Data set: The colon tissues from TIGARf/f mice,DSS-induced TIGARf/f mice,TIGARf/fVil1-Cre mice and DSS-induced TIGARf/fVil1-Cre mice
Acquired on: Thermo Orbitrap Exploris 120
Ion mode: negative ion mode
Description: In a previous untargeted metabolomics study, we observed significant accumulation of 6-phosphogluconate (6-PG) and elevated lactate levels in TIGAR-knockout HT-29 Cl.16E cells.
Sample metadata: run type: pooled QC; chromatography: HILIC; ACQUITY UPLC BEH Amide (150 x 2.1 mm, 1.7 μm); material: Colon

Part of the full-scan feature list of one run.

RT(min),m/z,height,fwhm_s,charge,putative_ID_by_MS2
4.28,161.0092,6.6e5,3,1,C5H5O6-
4.36,163.0613,4.8e5,3,1,C6H11O5-
4.36,223.0823,3.1e5,3,1,
4.37,166.0181,7.7e5,3,1,
4.48,188.0829,9.3e5,3,1,C10H10N3O-
4.50,197.8522,1.8e6,36,-,
4.50,195.8552,1.5e6,36,-,
4.50,199.8499,1.0e6,36,-,
4.50,255.0259,7.8e5,3,1,
4.50,201.8478,4.0e5,36,-,
4.51,190.8592,4.8e5,3,-,
4.52,243.8993,1.3e6,2,-,
4.52,261.8924,6.6e5,3,-,
4.52,245.8948,5.3e5,2,-,
4.52,216.8804,5.2e5,2,-,
4.52,263.8894,4.4e5,3,-,
4.52,236.9796,3.5e5,3,-,
4.52,192.8563,3.1e5,3,-,
4.52,218.8765,2.8e5,2,-,
4.53,170.8333,1.9e7,34,1,
4.53,168.8363,1.3e7,29,-,
4.53,174.8283,6.0e6,35,-,
4.53,255.8222,1.4e6,3,-,
4.53,176.8259,1.3e6,37,-,
4.53,257.8191,1.3e6,3,-,
4.53,189.8615,1.2e6,2,-,
4.53,219.8454,1.1e6,3,-,
4.53,191.8580,9.7e5,2,-,
4.53,153.8686,8.6e5,3,-,
4.53,221.8425,7.3e5,3,-,
4.53,169.8344,6.5e5,3,-,
4.53,155.8657,5.6e5,3,-,
4.53,193.8542,4.1e5,3,-,
4.53,259.8161,3.9e5,3,-,
4.53,175.8284,3.2e5,35,-,
4.54,152.0024,1.4e7,3,1,C3H6NO4S-
4.54,209.9490,1.3e7,2,1,
4.54,182.9300,5.1e6,3,1,
4.54,164.8393,5.0e6,6,-,
4.54,163.8403,4.9e6,7,-,
4.54,165.8374,4.7e6,7,-,
4.54,162.8425,4.1e6,3,-,
4.54,166.8356,2.6e6,6,-,
4.54,167.8344,1.5e6,6,-,
4.54,161.8423,3.5e5,6,-,
4.54,200.8061,3.5e5,3,-,
4.54,159.8452,3.3e5,7,-,
4.54,198.8090,3.0e5,4,-,
4.55,155.9112,2.2e6,3,-,
4.55,160.8421,1.9e6,7,-,
4.55,157.9083,1.8e6,3,-,
4.55,159.9055,4.3e5,3,-,
4.55,168.9142,4.0e5,6,1,
4.55,194.9059,3.5e5,3,-,
4.57,276.9316,5.9e5,4,-,
4.57,180.0336,3.8e5,3,-,C5H10NO4S-
4.57,258.9210,2.7e5,4,-,
4.58,198.9543,1.0e6,3,-,
4.60,267.0735,3.1e7,2,1,
4.60,303.0502,1.7e6,2,1,
4.61,162.8391,1.3e6,7,-,
4.61,156.9123,1.2e6,4,1,
4.61,300.0395,4.7e5,3,-,
4.62,209.9490,3.7e7,2,1,
4.62,170.8333,2.2e7,6,1,
4.62,168.8363,1.4e7,6,-,
4.62,182.9301,1.0e7,2,1,
4.62,174.8284,7.3e6,6,-,
4.62,197.8080,5.5e6,2,-,
4.62,195.8110,4.0e6,2,1,
4.62,199.8050,2.7e6,2,-,
4.62,176.8259,1.8e6,6,-,
4.62,189.8615,1.0e6,2,-,
4.62,191.8581,8.4e5,2,-,
4.62,202.0788,6.2e5,3,1,
4.62,201.8020,6.2e5,2,-,
4.62,186.9247,5.3e5,2,-,
4.62,175.8284,4.1e5,6,-,
4.62,192.9587,3.5e5,13,1,
4.62,193.8542,3.5e5,2,-,
4.63,255.8222,2.0e6,3,-,
4.63,257.8192,2.0e6,3,-,
4.63,219.8454,1.6e6,3,-,
4.63,221.8425,1.0e6,3,-,
4.63,169.8342,8.4e5,6,-,
4.63,153.8686,8.3e5,3,-,
4.63,216.8804,7.5e5,2,-,
4.63,259.8161,7.1e5,3,-,
4.63,155.8657,5.9e5,3,-,
4.63,218.8765,4.6e5,2,-,
4.63,225.9267,4.2e5,2,-,
4.64,243.8993,1.4e6,3,-,
4.64,261.8924,9.5e5,3,1,
4.64,245.8948,5.8e5,3,-,
4.64,190.8593,4.5e5,5,-,
4.64,192.8563,3.3e5,4,-,
4.65,197.8522,2.0e6,5,1,
4.67,195.8552,1.6e6,5,-,
4.67,201.8478,4.4e5,5,-,
4.71,152.0024,3.1e5,4,1,C3H6NO4S-
4.73,300.0395,9.2e5,3,1,
4.73,160.0074,8.6e5,2,-,C5H6NO3S-
4.73,244.9849,5.1e5,2,-,
4.73,189.0670,4.7e5,2,1,C10H9N2O2-
4.77,170.8333,1.2e7,14,-,
4.77,172.8307,9.9e6,13,1,
4.77,168.8364,8.2e6,13,-,
4.77,197.8522,1.7e6,13,-,
4.77,195.8552,1.3e6,13,-,
4.77,199.8499,9.3e5,13,-,
4.77,201.8478,3.5e5,13,-,
4.80,176.8259,9.3e5,14,-,
4.82,171.8344,6.5e5,13,-,
4.86,299.0062,3.4e5,23,-,
4.93,158.9391,3.5e5,23,-,
4.94,242.0783,5.9e5,3,1,
4.97,185.0431,6.1e5,3,-,
5.02,171.9470,8.3e5,5,-,
5.02,188.9115,4.1e5,6,-,
5.03,187.0420,3.0e7,3,1,
5.03,186.0457,7.5e6,3,1,
5.03,201.0381,5.9e6,3,1,
5.03,221.0123,1.3e6,3,1,
5.03,247.0136,1.1e6,5,1,
5.03,277.0242,7.5e5,3,1,
5.03,307.0348,3.5e5,3,1,
5.03,217.0115,3.4e5,3,1,
5.04,243.9681,2.3e6,5,-,
5.04,174.0020,7.8e5,6,1,
5.04,155.9521,7.1e5,4,1,
5.05,173.9626,1.1e6,5,-,
5.05,171.0275,9.9e5,6,1,
5.07,352.1244,3.0e6,4,1,
5.08,325.0889,1.7e7,6,1,
5.08,262.0933,8.4e6,6,1,
5.08,298.0700,6.9e6,6,1,
5.08,244.0827,5.3e6,6,1,
5.08,154.0511,1.2e6,6,1,C7H8NO3-
5.08,202.0788,3.8e5,7,-,
5.08,184.0616,3.1e5,7,-,C8H10NO4-
5.09,376.0855,1.1e6,6,1,C12H17F3NO9-
5.09,258.0750,3.2e5,3,1,
5.10,222.0983,5.4e5,3,1,
5.11,164.0718,3.8e5,6,1,C9H11NO2 [M-H]-
5.12,361.1247,2.5e6,4,1,
5.12,180.0278,3.9e5,4,1,
5.13,183.0023,5.3e5,7,1,
5.13,221.0667,3.3e5,7,1,
5.19,357.0610,3.9e5,3,1,
5.24,189.0405,5.8e5,3,1,C7H9O6-
5.26,158.9391,3.7e5,30,-,
5.27,282.0844,3.4e5,3,-,
5.30,287.9942,2.9e5,12,1,
5.35,222.0983,3.7e5,3,1,
5.37,217.0031,6.0e6,30,-,
5.37,201.0255,9.9e5,29,-,
5.37,234.9758,7.8e5,56,-,
5.37,240.9696,6.6e5,51,-,
5.37,299.0062,3.9e5,28,-,
5.37,236.9711,2.9e5,56,-,
5.38,242.9665,3.7e5,48,-,
5.39,218.1034,1.3e6,2,1,C9H16NO5-
5.40,218.0064,4.1e5,30,-,
5.40,302.0551,2.9e5,3,1,
5.44,221.0666,5.0e5,5,1,
5.44,165.0340,4.9e5,3,1,C4H9N2O3S-
5.44,257.0434,3.7e5,5,1,
5.44,284.0624,3.4e5,5,1,
5.54,181.0479,8.5e5,3,1,C5H5N6O2-
5.56,341.0831,3.8e6,3,1,
5.56,314.0649,1.7e6,3,1,
5.57,278.0881,8.7e6,2,1,
5.57,260.0776,5.1e6,2,1,
5.57,170.0459,1.6e6,3,1,C7H8NO4-
5.57,184.0615,1.2e6,2,1,C8H10NO4-
5.57,154.0511,4.9e5,3,1,
5.57,244.0827,3.9e5,3,1,
5.57,223.0201,2.9e5,31,1,
5.58,235.9737,1.1e6,2,1,
5.58,221.0307,5.7e5,2,-,
5.61,156.9908,4.9e7,3,1,
5.61,254.9679,8.0e6,3,1,
5.61,352.9442,2.4e6,3,1,
5.64,238.9939,1.1e6,6,1,
5.67,235.9737,1.3e6,4,1,
5.67,181.0718,1.9e6,2,1,C6H14O6 [M-H]-
5.69,221.0307,7.7e5,5,1,
5.69,260.0776,5.3e5,5,1,
5.70,278.0882,8.5e5,6,1,
5.70,198.0748,3.1e5,4,1,
5.71,179.0562,5.8e5,5,1,
5.73,223.0201,4.6e5,7,1,
5.74,182.0320,7.4e5,3,-,C5H4N5O3-
5.75,215.0329,6.0e5,5,1,
5.76,208.9850,1.9e6,3,1,
5.76,185.0221,8.9e5,2,-,C4H10O6P-
5.78,249.0221,4.6e6,3,1,C4H13N2O6S2-
5.78,286.9780,1.1e6,4,1,
5.79,271.0041,3.7e6,4,1,C4H12N2NaO6S2-
5.79,211.0014,2.8e5,2,-,
5.81,208.9850,2.9e6,2,1,
5.81,206.0105,7.0e5,5,1,
5.82,182.0320,1.8e6,2,1,C5H4N5O3-
5.84,213.0130,9.2e5,3,1,
5.84,210.0385,3.1e5,3,1,
5.89,237.0914,4.0e6,2,1,
5.89,319.0945,3.7e5,2,1,
5.89,322.0691,3.5e5,2,1,
5.97,181.0289,2.7e5,2,-,
6.02,221.0308,1.1e6,2,-,
6.05,305.0230,6.1e7,3,1,
6.05,223.0200,4.6e7,3,1,
6.05,387.0255,4.5e7,3,1,
6.05,291.0074,1.1e6,4,1,
6.05,202.0788,7.1e5,4,1,
6.06,373.0100,7.7e5,4,1,
6.06,209.0043,6.8e5,4,1,
6.07,173.0567,4.7e5,3,-,
6.07,242.0434,4.0e5,3,-,
6.12,225.9945,3.6e5,8,1,
6.12,235.9737,3.3e5,6,1,
6.14,221.0308,1.1e6,5,1,
6.34,241.0119,2.8e5,3,1,
6.39,170.0435,6.9e5,3,1,
6.41,291.1675,2.9e5,3,1,
6.42,283.1137,4.4e6,3,1,
6.42,215.0399,1.1e6,4,1,
6.42,212.0654,8.3e5,4,1,
6.42,241.0919,5.3e5,4,1,
6.42,299.0876,4.2e5,3,1,
6.42,173.0180,4.1e5,4,1,
6.42,261.1317,2.8e5,3,-,
6.44,213.0171,3.0e5,3,1,
6.46,245.0432,2.9e6,3,1,C6H14O8P-
6.53,217.0031,1.4e6,298,1,
6.57,203.0286,3.2e5,12,1,
6.79,165.0194,4.9e5,3,1,
6.82,228.0642,3.5e5,4,1,C6H15NO6P-
6.84,204.0779,2.7e5,18,-,
6.85,319.0912,6.8e5,3,1,C8H20N2O9P-
6.86,242.0799,4.9e7,3,1,C7H17NO6P-
6.86,316.1167,2.7e7,3,1,C10H23NO8P-
6.86,313.1132,3.3e6,4,1,
6.86,299.1015,1.9e6,3,1,
6.86,302.1011,4.7e5,3,1,C9H21NO8P-
6.86,398.1194,4.1e5,3,1,
6.86,168.0432,2.8e5,3,-,C4H11NO4P-
6.87,187.1089,9.8e5,2,1,
6.87,214.0488,4.3e5,2,1,C5H13NO6P-
6.89,230.0395,3.2e6,6,1,
6.90,227.0651,5.9e5,10,1,
6.93,201.9970,7.0e5,3,1,
6.99,179.0561,5.7e7,2,1,
6.99,239.0773,7.8e6,2,1,C8H15O8-
6.99,161.0456,5.4e6,2,1,
6.99,215.0329,1.9e6,2,1,
6.99,182.0224,1.0e6,5,1,C4H9NO5P-
6.99,159.0300,5.0e5,2,1,
6.99,222.0619,3.8e5,2,1,
6.99,177.0406,3.8e5,2,1,C6H9O6-
6.99,202.0788,3.2e5,3,-,
7.08,214.0486,1.9e7,3,1,C5H13NO6P-
7.08,299.0262,8.8e5,3,1,
7.08,296.0517,6.9e5,3,1,
7.08,152.9959,3.5e5,3,-,
7.09,388.1091,1.2e6,3,1,
7.09,325.1141,5.1e5,3,1,
7.17,188.0565,3.2e5,2,1,N-acetyl-dl-glutamic acid; C7H11NO5 [M-H]-
7.26,174.0408,4.1e6,2,1,
7.26,318.0766,6.2e5,2,1,C11H16N3O6S-
7.31,288.1202,4.3e5,3,1,
7.31,173.0092,3.3e5,5,1,
7.32,231.0623,4.6e5,2,1,C8H11N2O6-
7.32,245.9712,3.8e5,4,-,
7.33,315.0810,5.3e6,4,1,
7.33,337.0630,1.9e6,4,1,
7.33,168.0278,1.7e6,5,1,
7.33,183.9707,1.1e6,4,-,
7.33,359.0443,8.3e5,4,1,
7.33,353.0374,4.9e5,4,1,
7.33,331.0551,4.6e5,4,1,
7.33,219.0511,4.0e5,4,1,C8H11O7-
7.33,375.0182,3.9e5,4,1,
7.33,165.9602,3.3e5,4,1,
7.36,231.0235,1.8e6,3,1,
7.37,250.0309,3.5e5,7,1,
7.41,273.0381,1.5e6,2,1,C7H14O9P-
7.50,287.0497,2.8e5,7,1,
7.51,160.0616,3.3e5,4,1,
7.62,346.0552,8.8e5,16,1,C10H13N5O7P-
7.66,386.0328,3.9e5,3,1,
7.79,302.5335,3.7e5,2,2,
7.80,202.0788,3.3e5,3,1,
7.84,333.0593,1.5e6,2,1,C9H18O11P-
7.92,236.9880,5.2e5,2,-,
7.92,357.0061,4.2e5,1,-,
7.92,171.0064,4.0e5,16,1,C3H8O6P-
7.92,219.0511,2.9e5,2,1,C8H11O7-
7.92,194.9059,2.7e6,2,-,
7.92,174.9375,2.3e6,1,-,
7.92,194.9275,5.3e5,2,-,
7.92,195.9058,4.5e5,2,1,
7.92,216.9095,3.9e5,2,-,
7.92,196.8949,3.5e5,1,-,
7.92,272.8833,2.8e5,2,-,
8.05,210.0286,9.1e5,5,1,
8.05,232.0105,7.7e5,6,1,
8.05,192.0180,3.8e5,4,1,
8.08,243.0275,5.1e5,13,1,
8.68,168.0431,1.2e6,20,1,C4H11NO4P-
8.69,242.0799,3.0e5,20,1,C7H17NO6P-
8.80,305.0687,2.7e6,5,2,
8.80,272.0888,4.2e5,5,1,
8.80,304.0610,3.6e5,5,-,
9.30,201.0255,4.5e5,203,-,
10.62,202.0788,3.0e5,3,-,
12.51,196.9943,8.8e5,46,-,
12.51,234.9214,3.3e5,45,-,
12.51,231.9435,3.0e5,27,-,
12.52,232.9247,2.7e6,48,-,
12.52,172.9579,1.2e6,49,-,
12.53,154.9474,1.3e6,30,-,
12.53,292.8915,1.2e6,41,-,
12.53,334.9385,3.7e5,38,1,
12.53,257.9602,2.9e5,38,1,
12.54,256.9611,2.1e6,39,-,
12.54,233.9242,4.2e5,45,1,
12.54,254.9066,3.8e5,55,-,
12.54,221.0307,2.7e5,46,-,
12.57,338.9635,3.3e5,52,-,
12.97,205.1598,8.6e5,62,-,
13.23,314.9278,5.1e5,61,-,
13.23,336.9098,4.8e5,54,1,
